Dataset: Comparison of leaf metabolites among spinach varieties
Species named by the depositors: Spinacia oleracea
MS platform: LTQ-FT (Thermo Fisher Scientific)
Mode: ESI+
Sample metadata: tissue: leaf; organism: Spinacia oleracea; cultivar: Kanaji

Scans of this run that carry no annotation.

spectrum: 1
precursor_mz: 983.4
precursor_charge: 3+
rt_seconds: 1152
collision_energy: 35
m_z: [897.3, 903.4, 929.1, 937.0, 943.2, 946.3, 952.3, 956.7, 958.1, 959.1, 959.8, 961.9, 962.6, 965.5, 968.1, 1282.0, 1289.9, 1290.7]
ab: [31, 54, 18, 18, 23, 43, 61, 22, 76, 21, 21, 43, 23, 100, 48, 25, 18, 39]

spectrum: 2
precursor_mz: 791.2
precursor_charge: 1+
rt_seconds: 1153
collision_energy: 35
m_z: [398.3, 462.0, 503.7, 530.5, 573.7, 575.4, 624.2, 647.4, 659.6, 667.5, 721.0, 734.1, 743.0, 746.1, 748.3, 758.4, 773.3, 778.2]
ab: [28, 47, 19, 18, 44, 17, 63, 21, 59, 20, 20, 36, 51, 45, 29, 67, 100, 76]

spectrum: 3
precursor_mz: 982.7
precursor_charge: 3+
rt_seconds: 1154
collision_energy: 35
m_z: [897.1, 903.0, 928.0, 938.8, 944.8, 946.0, 951.7, 956.0, 957.6, 961.8, 965.2, 967.7, 1281.4, 1289.3, 1290.0, 1391.6, 1400.3, 1409.4]
ab: [27, 29, 32, 22, 19, 57, 49, 20, 54, 51, 100, 35, 18, 20, 45, 21, 18, 26]

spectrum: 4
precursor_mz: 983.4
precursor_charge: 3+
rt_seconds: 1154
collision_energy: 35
m_z: [897.4, 903.2, 903.9, 923.1, 946.5, 948.6, 952.4, 958.2, 959.3, 962.0, 962.7, 965.6, 968.0, 1273.0, 1281.7, 1290.6, 1392.4, 1401.5]
ab: [24, 24, 14, 17, 45, 14, 52, 50, 20, 25, 24, 100, 65, 17, 29, 29, 15, 17]

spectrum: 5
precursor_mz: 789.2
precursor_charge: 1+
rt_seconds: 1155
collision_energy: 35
m_z: [290.2, 317.5, 333.2, 403.2, 465.1, 495.2, 545.4, 573.3, 575.0, 618.2, 651.0, 654.6, 657.0, 727.2, 742.0, 766.3, 770.6, 772.3]
ab: [15, 15, 100, 22, 75, 34, 21, 36, 27, 26, 32, 37, 39, 20, 42, 46, 16, 34]

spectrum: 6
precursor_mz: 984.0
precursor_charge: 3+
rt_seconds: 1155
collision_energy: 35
m_z: [892.2, 898.2, 903.9, 928.9, 935.2, 939.6, 943.4, 946.9, 952.9, 958.6, 962.6, 966.0, 968.5, 1282.5, 1290.7, 1291.5, 1393.2, 1401.7]
ab: [21, 29, 44, 26, 21, 20, 23, 68, 86, 98, 51, 100, 70, 35, 21, 30, 30, 20]

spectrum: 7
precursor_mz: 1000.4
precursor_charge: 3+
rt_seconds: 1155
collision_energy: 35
m_z: [915.2, 920.9, 940.2, 945.7, 946.4, 956.8, 960.6, 963.7, 964.5, 966.4, 969.8, 975.7, 980.0, 983.2, 985.4, 1316.7, 1369.8, 1418.8]
ab: [27, 34, 20, 25, 25, 19, 40, 37, 25, 26, 90, 100, 36, 78, 90, 59, 22, 19]

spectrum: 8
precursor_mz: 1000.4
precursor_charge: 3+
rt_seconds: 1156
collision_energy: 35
m_z: [915.0, 921.1, 934.8, 946.3, 951.7, 958.0, 960.5, 966.4, 970.0, 975.6, 976.2, 980.0, 983.3, 985.6, 1308.2, 1316.9, 1335.2, 1419.2]
ab: [27, 72, 28, 44, 34, 26, 38, 27, 92, 100, 26, 54, 91, 97, 28, 97, 28, 26]

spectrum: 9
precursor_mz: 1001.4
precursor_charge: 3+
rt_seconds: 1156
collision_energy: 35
m_z: [921.4, 942.6, 952.1, 953.2, 961.2, 964.3, 964.9, 966.8, 970.4, 976.1, 980.0, 980.7, 983.3, 984.2, 985.8, 986.6, 1317.6, 1419.9]
ab: [44, 17, 25, 16, 18, 28, 16, 25, 90, 100, 45, 31, 40, 26, 52, 33, 50, 22]

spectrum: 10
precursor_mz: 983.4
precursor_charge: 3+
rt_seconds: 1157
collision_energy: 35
m_z: [891.4, 897.4, 903.3, 928.7, 943.1, 946.3, 948.7, 952.2, 957.9, 959.3, 962.1, 965.1, 965.8, 967.9, 1281.1, 1290.3, 1383.7, 1392.5]
ab: [21, 36, 55, 19, 21, 47, 25, 73, 99, 42, 78, 100, 63, 71, 19, 77, 29, 25]

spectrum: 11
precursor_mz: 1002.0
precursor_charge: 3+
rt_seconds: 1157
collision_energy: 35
m_z: [921.8, 947.2, 952.2, 952.9, 958.9, 961.4, 964.9, 967.2, 970.8, 976.7, 980.4, 981.2, 984.0, 986.5, 1309.3, 1317.5, 1318.3, 1420.3]
ab: [33, 24, 15, 20, 18, 21, 61, 21, 94, 100, 34, 26, 86, 99, 18, 14, 30, 17]

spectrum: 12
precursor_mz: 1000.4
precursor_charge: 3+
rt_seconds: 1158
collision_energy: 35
m_z: [911.8, 915.0, 920.9, 934.0, 946.3, 951.9, 960.7, 962.3, 963.9, 966.5, 970.0, 975.5, 979.8, 983.4, 985.6, 1308.5, 1316.8, 1418.9]
ab: [23, 19, 29, 24, 36, 25, 39, 20, 42, 26, 80, 87, 35, 67, 100, 26, 61, 20]

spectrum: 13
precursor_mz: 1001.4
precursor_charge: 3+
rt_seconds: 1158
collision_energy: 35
m_z: [915.6, 921.5, 935.5, 952.1, 957.6, 961.1, 964.5, 966.7, 970.1, 970.7, 976.2, 980.3, 983.7, 985.5, 986.2, 1308.7, 1317.2, 1318.0]
ab: [31, 33, 20, 32, 24, 35, 36, 21, 39, 72, 100, 49, 93, 27, 63, 19, 25, 41]

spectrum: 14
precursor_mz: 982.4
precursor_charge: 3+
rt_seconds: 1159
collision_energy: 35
m_z: [896.7, 902.8, 922.1, 939.7, 945.8, 951.5, 957.6, 958.7, 961.3, 964.3, 965.0, 967.0, 967.9, 1280.7, 1289.0, 1289.7, 1382.6, 1391.5]
ab: [25, 41, 25, 33, 36, 35, 55, 41, 57, 21, 100, 76, 28, 41, 29, 40, 22, 33]

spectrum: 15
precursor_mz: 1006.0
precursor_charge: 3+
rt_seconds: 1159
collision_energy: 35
m_z: [374.0, 682.6, 761.1, 800.9, 809.4, 846.1, 863.1, 867.7, 892.1, 894.7, 928.4, 976.0, 985.1, 989.4, 1176.9, 1394.7, 1781.6, 1905.7]
ab: [28, 26, 51, 46, 31, 35, 50, 63, 31, 38, 32, 68, 100, 46, 86, 29, 28, 24]

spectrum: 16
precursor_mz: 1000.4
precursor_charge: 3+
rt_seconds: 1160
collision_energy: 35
m_z: [872.6, 909.7, 921.0, 937.9, 940.7, 946.4, 951.7, 960.7, 962.9, 963.8, 966.1, 969.8, 974.0, 975.9, 979.6, 983.1, 985.7, 1316.8]
ab: [24, 19, 48, 19, 26, 21, 29, 39, 27, 45, 30, 88, 20, 95, 54, 65, 100, 36]

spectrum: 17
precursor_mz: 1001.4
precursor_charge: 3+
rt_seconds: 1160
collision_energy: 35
m_z: [921.4, 940.7, 946.2, 952.1, 961.2, 964.4, 966.7, 970.2, 974.4, 976.2, 980.3, 983.7, 986.0, 1300.2, 1308.9, 1316.7, 1317.6, 1370.8]
ab: [46, 30, 18, 20, 30, 23, 22, 71, 19, 100, 62, 73, 73, 19, 29, 19, 48, 18]

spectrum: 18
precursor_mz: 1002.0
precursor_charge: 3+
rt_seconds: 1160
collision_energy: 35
m_z: [916.4, 922.3, 941.5, 947.1, 961.4, 964.9, 967.1, 970.7, 976.6, 978.2, 980.7, 984.1, 986.3, 986.9, 1309.0, 1317.7, 1318.6, 1419.8]
ab: [12, 16, 14, 19, 17, 42, 19, 71, 100, 15, 41, 60, 38, 17, 15, 19, 24, 12]

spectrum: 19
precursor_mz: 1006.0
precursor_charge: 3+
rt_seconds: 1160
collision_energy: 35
m_z: [464.2, 470.4, 773.4, 826.2, 830.7, 870.4, 891.8, 905.4, 907.4, 921.6, 935.1, 943.0, 974.5, 988.9, 1024.3, 1088.4, 1425.3, 1536.3]
ab: [16, 30, 25, 27, 20, 28, 30, 27, 17, 100, 58, 71, 68, 82, 39, 50, 82, 17]

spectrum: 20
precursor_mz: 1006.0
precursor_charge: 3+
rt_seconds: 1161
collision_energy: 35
m_z: [424.2, 463.3, 673.2, 775.4, 785.5, 814.4, 823.4, 892.5, 916.2, 962.4, 969.0, 971.4, 978.3, 981.2, 988.0, 1242.4, 1249.4, 1263.1]
ab: [13, 18, 12, 38, 23, 21, 29, 30, 30, 39, 33, 14, 15, 79, 100, 22, 32, 12]

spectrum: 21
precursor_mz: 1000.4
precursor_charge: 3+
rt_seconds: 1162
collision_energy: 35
m_z: [902.2, 921.0, 939.9, 946.0, 958.3, 960.6, 962.7, 963.8, 964.4, 966.5, 969.7, 975.7, 979.6, 980.5, 982.9, 985.6, 1308.0, 1317.0]
ab: [27, 71, 34, 37, 36, 40, 48, 68, 52, 49, 87, 81, 52, 28, 68, 100, 41, 48]

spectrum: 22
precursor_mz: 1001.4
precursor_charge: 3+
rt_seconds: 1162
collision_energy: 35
m_z: [915.7, 921.1, 921.8, 952.2, 955.5, 961.1, 963.5, 964.5, 966.9, 970.3, 976.3, 977.6, 980.5, 983.3, 983.9, 985.9, 1317.6, 1381.7]
ab: [36, 17, 28, 16, 16, 19, 23, 33, 35, 94, 100, 20, 38, 20, 32, 85, 40, 19]

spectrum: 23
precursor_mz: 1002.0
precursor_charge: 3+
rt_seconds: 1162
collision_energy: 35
m_z: [916.0, 921.7, 947.0, 958.2, 961.5, 964.0, 965.0, 967.2, 970.2, 970.9, 976.5, 977.4, 980.5, 981.1, 984.2, 986.4, 1317.9, 1318.6]
ab: [15, 37, 24, 14, 14, 14, 61, 34, 18, 76, 100, 25, 46, 16, 64, 92, 27, 25]

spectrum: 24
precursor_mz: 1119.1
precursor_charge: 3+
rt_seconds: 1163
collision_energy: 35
m_z: [439.1, 821.1, 908.3, 939.3, 1030.0, 1042.9, 1101.0]
ab: [62, 20, 40, 41, 53, 61, 100]

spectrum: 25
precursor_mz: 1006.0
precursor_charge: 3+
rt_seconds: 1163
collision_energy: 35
m_z: [860.2, 921.1, 938.1, 968.6, 969.7, 976.3, 981.8, 988.5, 989.3, 1110.4, 1209.9, 1222.1, 1288.1, 1316.6, 1363.6, 1411.9, 1413.2, 1444.2]
ab: [38, 33, 30, 35, 57, 84, 72, 100, 37, 93, 30, 38, 38, 32, 36, 65, 32, 29]

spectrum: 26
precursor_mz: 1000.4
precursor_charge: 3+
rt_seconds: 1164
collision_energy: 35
m_z: [895.7, 913.5, 921.1, 939.9, 951.1, 963.1, 969.9, 975.6, 976.6, 977.6, 979.4, 980.4, 982.9, 983.5, 985.5, 1306.3, 1316.4, 1317.1]
ab: [22, 20, 42, 19, 20, 26, 48, 72, 51, 23, 36, 28, 73, 40, 100, 35, 23, 54]

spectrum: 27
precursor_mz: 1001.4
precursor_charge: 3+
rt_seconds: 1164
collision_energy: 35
m_z: [915.7, 921.4, 941.2, 946.5, 961.1, 964.1, 964.8, 966.7, 970.3, 974.7, 976.1, 977.6, 980.3, 983.3, 984.0, 986.1, 1317.3, 1318.0]
ab: [18, 43, 21, 30, 39, 19, 19, 34, 71, 20, 100, 23, 49, 26, 37, 91, 37, 18]

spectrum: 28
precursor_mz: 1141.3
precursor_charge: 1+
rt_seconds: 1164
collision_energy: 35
m_z: [815.8, 880.1, 1011.4, 1012.4, 1054.6, 1079.6, 1082.5, 1083.5, 1112.7, 1113.6, 1122.6, 1123.6]
ab: [1, 1, 2, 1, 3, 1, 100, 42, 6, 2, 34, 14]

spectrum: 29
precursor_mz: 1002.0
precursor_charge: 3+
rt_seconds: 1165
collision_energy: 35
m_z: [916.1, 922.0, 941.2, 946.2, 947.1, 953.0, 955.6, 961.4, 964.9, 967.3, 970.8, 976.5, 980.6, 984.1, 986.4, 1309.4, 1318.2, 1420.2]
ab: [22, 29, 17, 20, 24, 17, 18, 20, 56, 46, 86, 100, 57, 81, 99, 18, 51, 24]

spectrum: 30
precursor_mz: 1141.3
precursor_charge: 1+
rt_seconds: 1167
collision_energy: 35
m_z: [702.0, 879.5, 880.8, 915.6, 918.4, 1011.4, 1055.3, 1082.5, 1083.6, 1112.7, 1113.5, 1122.6, 1123.6]
ab: [1, 1, 1, 1, 1, 4, 2, 100, 44, 2, 3, 42, 15]

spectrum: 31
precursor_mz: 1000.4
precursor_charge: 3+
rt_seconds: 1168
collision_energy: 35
m_z: [915.4, 921.1, 946.1, 951.8, 953.3, 960.9, 964.0, 966.0, 969.9, 971.2, 975.7, 979.8, 983.1, 985.5, 1308.0, 1316.8, 1416.4, 1418.8]
ab: [19, 26, 27, 20, 20, 35, 57, 30, 52, 18, 100, 46, 68, 94, 28, 40, 19, 25]

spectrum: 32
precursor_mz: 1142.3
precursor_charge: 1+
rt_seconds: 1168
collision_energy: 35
m_z: [854.2, 882.4, 916.4, 966.2, 984.8, 993.7, 995.2, 998.6, 1012.4, 1039.4, 1055.9, 1082.8, 1083.6, 1084.5, 1092.3, 1113.9, 1123.7, 1124.6]
ab: [1, 2, 2, 1, 2, 2, 2, 1, 2, 2, 7, 13, 100, 33, 2, 2, 53, 4]

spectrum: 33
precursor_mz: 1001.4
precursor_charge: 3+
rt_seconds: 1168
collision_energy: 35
m_z: [921.3, 940.6, 946.5, 952.1, 961.1, 964.1, 964.9, 966.6, 970.4, 976.1, 977.6, 979.7, 980.5, 983.5, 985.9, 989.2, 1317.3, 1318.0]
ab: [43, 35, 27, 25, 16, 18, 25, 31, 66, 100, 19, 20, 17, 85, 76, 19, 30, 22]

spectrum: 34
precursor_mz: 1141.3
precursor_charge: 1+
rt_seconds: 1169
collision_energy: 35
m_z: [899.9, 1010.6, 1011.5, 1012.6, 1039.4, 1054.7, 1081.5, 1082.6, 1083.7, 1112.6, 1113.5, 1122.6, 1123.7]
ab: [2, 2, 6, 1, 1, 4, 7, 100, 41, 2, 2, 34, 15]

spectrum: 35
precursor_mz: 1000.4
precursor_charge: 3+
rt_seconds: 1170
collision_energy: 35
m_z: [921.2, 940.9, 946.7, 951.5, 952.5, 964.3, 966.6, 970.2, 976.0, 977.0, 979.7, 980.5, 983.3, 985.6, 1316.8, 1317.5, 1410.3, 1418.7]
ab: [26, 15, 18, 19, 15, 34, 20, 80, 69, 13, 31, 15, 64, 100, 16, 18, 14, 17]

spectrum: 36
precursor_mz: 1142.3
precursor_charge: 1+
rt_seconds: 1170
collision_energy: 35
m_z: [749.5, 854.6, 881.8, 899.8, 916.7, 917.4, 966.4, 984.8, 1012.6, 1013.8, 1042.9, 1055.6, 1083.0, 1083.6, 1084.6, 1113.6, 1123.6, 1124.6]
ab: [2, 1, 3, 2, 3, 2, 2, 1, 5, 1, 2, 2, 27, 100, 37, 3, 44, 17]

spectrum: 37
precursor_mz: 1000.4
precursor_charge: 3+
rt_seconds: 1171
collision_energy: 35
m_z: [915.3, 921.3, 940.5, 946.4, 952.0, 957.3, 963.7, 964.4, 966.6, 969.9, 976.0, 979.9, 983.3, 986.0, 1308.5, 1317.4, 1410.4, 1419.6]
ab: [28, 29, 27, 25, 22, 25, 26, 45, 27, 65, 100, 47, 77, 59, 39, 26, 30, 23]

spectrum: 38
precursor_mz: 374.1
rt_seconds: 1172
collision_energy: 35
m_z: [163.2, 164.2, 171.2, 177.2, 195.2, 196.3, 218.3, 302.4, 315.3, 324.6, 326.6, 328.1, 330.3, 332.3, 337.4, 356.3, 362.0, 365.2]
ab: [10, 21, 6, 100, 23, 8, 5, 6, 6, 18, 9, 8, 11, 9, 9, 22, 10, 13]

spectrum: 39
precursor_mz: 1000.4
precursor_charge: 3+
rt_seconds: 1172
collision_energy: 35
m_z: [920.8, 930.6, 931.6, 943.4, 946.2, 951.5, 961.4, 969.4, 975.6, 979.3, 983.1, 984.7, 985.5, 1313.9, 1316.5, 1358.7, 1380.8, 1416.0]
ab: [42, 25, 30, 27, 35, 46, 22, 25, 50, 55, 46, 30, 100, 24, 31, 27, 34, 22]

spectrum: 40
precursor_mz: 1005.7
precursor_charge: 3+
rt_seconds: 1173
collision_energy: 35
m_z: [920.6, 926.3, 960.2, 963.8, 966.0, 969.3, 971.6, 975.2, 979.0, 980.9, 982.6, 985.2, 988.6, 990.7, 1302.7, 1380.4, 1396.0, 1426.5]
ab: [42, 34, 21, 20, 25, 32, 18, 49, 21, 39, 24, 52, 88, 100, 28, 19, 23, 27]

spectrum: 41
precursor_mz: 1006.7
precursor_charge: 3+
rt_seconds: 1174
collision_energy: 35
m_z: [920.8, 926.7, 957.4, 964.2, 966.0, 969.8, 972.1, 975.5, 980.6, 981.3, 982.4, 983.2, 985.5, 988.6, 989.3, 991.2, 1212.6, 1303.6]
ab: [40, 49, 36, 22, 28, 55, 27, 85, 23, 73, 21, 30, 100, 45, 93, 87, 22, 24]

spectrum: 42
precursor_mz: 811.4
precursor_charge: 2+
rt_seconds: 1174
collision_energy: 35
m_z: [666.6, 680.3, 722.8, 723.6, 727.7, 736.9, 737.9, 788.3, 789.0, 793.6, 1065.5, 1066.5, 1164.5, 1165.5, 1166.5, 1221.7, 1222.5, 1223.6]
ab: [14, 44, 12, 4, 3, 100, 4, 13, 6, 8, 4, 7, 5, 15, 6, 3, 6, 3]

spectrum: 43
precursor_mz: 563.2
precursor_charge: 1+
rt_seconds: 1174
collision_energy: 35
m_z: [177.0, 307.3, 400.9, 429.3, 432.1, 432.7, 452.9, 473.0, 475.8, 476.5, 519.2, 531.8, 532.6, 533.6, 534.5, 538.0, 553.6, 554.5]
ab: [7, 7, 48, 14, 8, 10, 7, 6, 10, 7, 6, 20, 7, 100, 17, 11, 19, 16]

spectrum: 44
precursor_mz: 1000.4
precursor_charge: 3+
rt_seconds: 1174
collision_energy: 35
m_z: [915.0, 921.2, 930.6, 957.2, 960.7, 963.7, 967.1, 969.6, 974.0, 975.2, 975.8, 979.5, 983.0, 985.5, 986.5, 1316.7, 1418.8, 1419.6]
ab: [29, 33, 32, 31, 30, 43, 40, 92, 44, 76, 70, 100, 55, 72, 34, 62, 51, 36]

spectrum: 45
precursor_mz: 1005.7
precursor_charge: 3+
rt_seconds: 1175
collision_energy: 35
m_z: [926.3, 945.7, 960.3, 962.0, 968.7, 969.6, 975.1, 979.7, 980.9, 982.7, 985.2, 988.2, 988.9, 990.9, 1294.3, 1303.0, 1314.5, 1377.9]
ab: [37, 43, 28, 45, 28, 50, 72, 32, 63, 37, 100, 45, 57, 91, 31, 30, 43, 31]

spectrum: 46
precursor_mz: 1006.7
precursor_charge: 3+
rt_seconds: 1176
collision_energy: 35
m_z: [915.4, 920.9, 926.8, 946.1, 951.4, 966.1, 969.8, 972.1, 975.5, 977.1, 981.5, 985.5, 989.0, 990.8, 991.4, 1294.9, 1378.5, 1445.1]
ab: [15, 27, 43, 17, 17, 21, 48, 26, 61, 14, 54, 65, 100, 28, 70, 15, 14, 14]

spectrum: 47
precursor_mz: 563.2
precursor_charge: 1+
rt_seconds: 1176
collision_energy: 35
m_z: [307.3, 400.3, 401.4, 410.1, 441.3, 475.1, 475.8, 497.0, 515.8, 522.5, 530.5, 532.1, 533.6, 534.5, 545.1, 547.8, 554.1, 554.8]
ab: [25, 7, 7, 7, 14, 8, 7, 10, 8, 11, 8, 22, 100, 39, 9, 9, 34, 12]

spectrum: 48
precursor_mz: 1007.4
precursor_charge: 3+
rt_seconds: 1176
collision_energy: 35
m_z: [921.4, 926.9, 952.3, 960.8, 966.6, 970.3, 972.6, 976.0, 980.4, 981.7, 983.5, 986.0, 989.4, 991.7, 1295.1, 1304.1, 1427.8, 1436.4]
ab: [25, 23, 17, 14, 17, 44, 15, 41, 19, 47, 13, 47, 100, 57, 13, 17, 15, 14]

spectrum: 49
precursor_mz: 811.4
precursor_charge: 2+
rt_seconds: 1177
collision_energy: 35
m_z: [666.1, 666.9, 680.2, 680.9, 722.8, 727.7, 736.8, 737.5, 788.5, 793.3, 794.0, 994.4, 1065.5, 1066.5, 1164.5, 1165.5, 1221.6, 1222.6]
ab: [19, 7, 48, 19, 11, 5, 100, 40, 21, 5, 10, 4, 8, 7, 8, 21, 4, 10]

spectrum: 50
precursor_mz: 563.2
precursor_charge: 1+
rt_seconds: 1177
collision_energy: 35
m_z: [314.3, 387.2, 401.1, 421.8, 427.5, 442.2, 474.7, 475.7, 489.1, 497.6, 498.5, 502.9, 527.9, 531.7, 533.7, 534.7, 545.2, 553.4]
ab: [9, 10, 15, 11, 13, 8, 12, 32, 17, 24, 13, 11, 10, 28, 100, 24, 29, 18]

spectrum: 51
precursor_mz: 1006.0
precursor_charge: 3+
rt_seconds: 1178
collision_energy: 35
m_z: [914.6, 920.4, 926.2, 942.6, 945.9, 950.9, 952.9, 956.7, 962.3, 966.0, 969.4, 971.3, 975.0, 980.8, 985.1, 988.4, 990.7, 1302.3]
ab: [21, 27, 37, 18, 26, 22, 18, 19, 23, 36, 29, 20, 52, 45, 67, 82, 100, 31]

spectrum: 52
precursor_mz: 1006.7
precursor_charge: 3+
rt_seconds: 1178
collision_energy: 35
m_z: [915.2, 920.9, 926.6, 945.9, 960.5, 962.6, 966.2, 968.6, 969.8, 972.1, 975.5, 981.4, 983.2, 985.5, 988.8, 989.5, 991.2, 1303.5]
ab: [15, 40, 43, 24, 22, 18, 23, 20, 77, 23, 42, 54, 17, 62, 79, 28, 100, 28]

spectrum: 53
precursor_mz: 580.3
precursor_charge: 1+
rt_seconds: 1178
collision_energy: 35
m_z: [195.1, 196.3, 332.2, 336.2, 367.2, 368.4, 414.8, 418.2, 449.4, 476.3, 481.2, 510.5, 536.2, 548.2, 551.5, 560.6, 562.3, 571.5]
ab: [38, 17, 22, 62, 100, 94, 20, 38, 42, 16, 15, 15, 21, 73, 36, 24, 27, 16]

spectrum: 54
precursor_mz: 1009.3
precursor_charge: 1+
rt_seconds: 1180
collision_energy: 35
m_z: [509.3, 594.3, 640.6, 829.0, 877.3, 890.4, 921.1, 935.5, 957.2, 961.3, 964.9, 974.8, 985.2, 987.6, 991.2, 991.9, 994.2, 997.4]
ab: [35, 35, 46, 55, 49, 25, 22, 40, 17, 28, 100, 83, 76, 24, 26, 100, 21, 87]

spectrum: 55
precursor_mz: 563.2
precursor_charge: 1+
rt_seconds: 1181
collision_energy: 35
m_z: [207.1, 371.6, 387.3, 401.1, 475.2, 477.9, 483.1, 508.6, 531.9, 533.2, 534.3, 535.0, 544.7, 545.3, 550.1, 552.4, 553.5, 554.2]
ab: [27, 19, 14, 26, 69, 13, 20, 14, 49, 90, 100, 64, 12, 20, 16, 21, 18, 15]

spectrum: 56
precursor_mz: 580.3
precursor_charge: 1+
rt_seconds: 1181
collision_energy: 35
m_z: [195.1, 225.2, 265.2, 335.1, 336.1, 367.2, 368.2, 383.1, 452.2, 514.1, 524.4, 544.1, 548.3, 550.9, 561.9, 562.6, 563.8, 571.4]
ab: [21, 8, 9, 9, 21, 38, 100, 14, 13, 9, 13, 12, 18, 14, 12, 13, 9, 12]

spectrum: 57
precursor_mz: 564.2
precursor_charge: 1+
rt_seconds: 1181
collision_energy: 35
m_z: [391.7, 400.3, 401.6, 433.2, 458.2, 473.8, 476.3, 485.8, 498.6, 532.2, 534.2, 534.9, 536.4, 542.7, 545.5, 546.3, 547.5, 548.4]
ab: [24, 27, 23, 26, 21, 37, 59, 23, 33, 21, 100, 64, 21, 36, 27, 56, 24, 31]

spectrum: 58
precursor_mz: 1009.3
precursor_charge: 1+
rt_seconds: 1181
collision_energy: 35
m_z: [347.0, 621.1, 677.5, 685.3, 756.1, 760.5, 796.2, 829.0, 903.0, 908.2, 949.0, 952.9, 957.8, 964.8, 975.9, 986.2, 991.1, 994.5]
ab: [11, 8, 100, 30, 5, 17, 7, 8, 21, 42, 49, 48, 7, 49, 58, 23, 56, 18]

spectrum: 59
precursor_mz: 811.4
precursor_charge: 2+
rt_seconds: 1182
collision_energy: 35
m_z: [666.3, 667.0, 679.8, 680.5, 722.8, 736.7, 737.5, 753.4, 788.5, 793.6, 794.4, 802.1, 1065.5, 1066.4, 1164.6, 1165.6, 1166.5, 1222.6]
ab: [13, 6, 11, 50, 10, 100, 30, 6, 29, 8, 4, 4, 6, 6, 10, 16, 6, 10]

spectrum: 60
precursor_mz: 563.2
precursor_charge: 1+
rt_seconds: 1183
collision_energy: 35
m_z: [339.1, 400.7, 433.2, 474.8, 475.5, 476.3, 496.7, 507.8, 509.3, 513.1, 519.2, 531.7, 533.5, 534.6, 544.9, 545.9, 553.8, 554.5]
ab: [9, 8, 8, 11, 6, 9, 7, 5, 5, 5, 5, 24, 100, 39, 12, 9, 37, 7]

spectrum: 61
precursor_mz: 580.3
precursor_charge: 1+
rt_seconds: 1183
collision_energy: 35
m_z: [195.3, 276.4, 335.2, 339.2, 367.4, 368.2, 398.2, 417.2, 437.3, 449.4, 451.0, 496.1, 507.6, 509.4, 515.3, 548.4, 562.1, 571.2]
ab: [17, 15, 19, 20, 44, 100, 14, 19, 15, 17, 12, 16, 32, 16, 15, 88, 64, 73]

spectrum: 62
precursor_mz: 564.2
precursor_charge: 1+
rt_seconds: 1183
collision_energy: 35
m_z: [279.3, 368.9, 401.4, 402.3, 465.4, 483.5, 484.9, 497.1, 502.1, 510.7, 528.2, 532.5, 534.6, 541.4, 543.3, 546.1, 554.1, 554.8]
ab: [8, 10, 29, 9, 10, 11, 8, 7, 9, 9, 7, 14, 100, 9, 16, 22, 19, 15]

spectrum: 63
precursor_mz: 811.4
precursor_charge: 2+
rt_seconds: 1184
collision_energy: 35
m_z: [666.5, 680.2, 681.0, 722.7, 723.5, 727.9, 736.7, 737.4, 753.3, 788.4, 789.0, 793.6, 1065.4, 1066.4, 1164.5, 1165.5, 1166.5, 1222.6]
ab: [12, 52, 13, 11, 4, 5, 100, 22, 5, 14, 6, 11, 4, 5, 9, 14, 6, 7]

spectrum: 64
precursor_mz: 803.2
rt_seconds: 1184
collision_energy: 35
m_z: [325.1, 346.9, 389.0, 491.2, 510.2, 650.1, 672.9, 680.2, 723.3, 729.3, 730.0, 737.6, 751.6, 782.8, 784.0, 786.8, 788.0, 789.4]
ab: [26, 37, 23, 21, 22, 37, 57, 21, 30, 25, 21, 25, 33, 44, 28, 50, 100, 23]

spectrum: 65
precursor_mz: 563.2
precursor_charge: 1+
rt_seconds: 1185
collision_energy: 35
m_z: [364.4, 384.5, 400.6, 441.0, 475.4, 477.2, 482.2, 497.0, 498.3, 505.4, 506.1, 519.3, 531.5, 532.1, 533.4, 534.4, 545.3, 554.6]
ab: [5, 10, 11, 6, 25, 8, 9, 6, 8, 6, 6, 7, 15, 9, 100, 50, 8, 8]

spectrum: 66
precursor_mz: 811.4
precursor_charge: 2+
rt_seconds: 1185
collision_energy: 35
m_z: [308.1, 666.4, 680.3, 681.0, 722.7, 723.5, 728.2, 736.8, 737.5, 788.5, 793.7, 1065.4, 1066.6, 1164.5, 1165.5, 1166.6, 1222.6, 1223.6]
ab: [4, 12, 60, 19, 15, 5, 9, 100, 22, 22, 12, 4, 9, 8, 20, 7, 7, 4]

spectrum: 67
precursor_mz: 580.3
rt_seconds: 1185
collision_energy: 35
m_z: [195.2, 196.1, 331.2, 335.1, 336.2, 339.3, 367.2, 368.2, 386.1, 404.2, 459.5, 489.6, 504.9, 517.3, 548.2, 551.0, 556.3, 571.0]
ab: [24, 17, 22, 22, 49, 28, 66, 100, 26, 18, 22, 34, 19, 17, 28, 26, 22, 41]

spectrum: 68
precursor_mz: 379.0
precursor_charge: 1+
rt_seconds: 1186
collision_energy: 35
m_z: [310.0, 310.9]
ab: [35, 100]

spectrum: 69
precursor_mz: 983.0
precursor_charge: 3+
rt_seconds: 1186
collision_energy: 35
m_z: [820.8, 897.0, 903.3, 905.6, 941.0, 943.1, 946.4, 952.0, 957.8, 958.9, 965.3, 967.6, 1136.3, 1193.3, 1194.3, 1281.4, 1306.5, 1400.5]
ab: [36, 66, 37, 76, 38, 29, 39, 100, 97, 36, 73, 70, 47, 41, 31, 33, 31, 32]

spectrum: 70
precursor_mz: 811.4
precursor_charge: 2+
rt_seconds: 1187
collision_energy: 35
m_z: [666.1, 666.9, 680.2, 681.1, 722.7, 736.3, 737.0, 788.2, 789.0, 793.2, 794.1, 1065.5, 1066.5, 1164.7, 1165.5, 1166.5, 1221.5, 1222.5]
ab: [15, 5, 54, 8, 12, 26, 100, 16, 6, 6, 7, 5, 7, 12, 15, 5, 5, 6]

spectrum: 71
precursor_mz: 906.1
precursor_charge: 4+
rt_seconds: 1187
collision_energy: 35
m_z: [878.4, 889.2, 890.9, 1082.9, 1089.0, 1110.3, 1116.0, 1121.1, 1122.0, 1126.6, 1132.6, 1133.4, 1151.3, 1154.0, 1159.3, 1160.2, 1165.1, 1171.1]
ab: [8, 6, 10, 24, 49, 12, 44, 8, 100, 7, 16, 8, 7, 13, 8, 17, 21, 21]

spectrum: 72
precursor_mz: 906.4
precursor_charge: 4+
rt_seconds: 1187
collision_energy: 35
m_z: [870.4, 874.1, 878.2, 890.5, 1073.1, 1082.1, 1082.7, 1088.5, 1115.6, 1120.8, 1121.6, 1126.4, 1132.3, 1153.5, 1157.1, 1158.7, 1164.4, 1170.7]
ab: [11, 10, 15, 12, 17, 11, 31, 48, 36, 11, 100, 16, 19, 26, 10, 17, 27, 20]

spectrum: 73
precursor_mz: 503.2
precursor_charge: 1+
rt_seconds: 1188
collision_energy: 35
m_z: [209.1, 290.1, 348.3, 350.1, 351.1, 367.9, 389.0, 403.2, 404.3, 407.1, 415.2, 422.0, 466.2, 467.6, 479.1, 485.0, 493.6, 494.3]
ab: [43, 28, 35, 34, 33, 32, 41, 35, 66, 24, 45, 100, 40, 36, 44, 57, 58, 58]

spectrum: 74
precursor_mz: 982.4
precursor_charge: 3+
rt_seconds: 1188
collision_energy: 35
m_z: [820.7, 859.8, 891.2, 897.5, 903.1, 905.5, 910.2, 938.8, 945.7, 951.8, 952.9, 956.3, 957.6, 962.1, 965.2, 966.3, 1270.5, 1281.2]
ab: [52, 56, 35, 37, 65, 52, 35, 57, 52, 54, 35, 45, 50, 42, 100, 33, 42, 54]
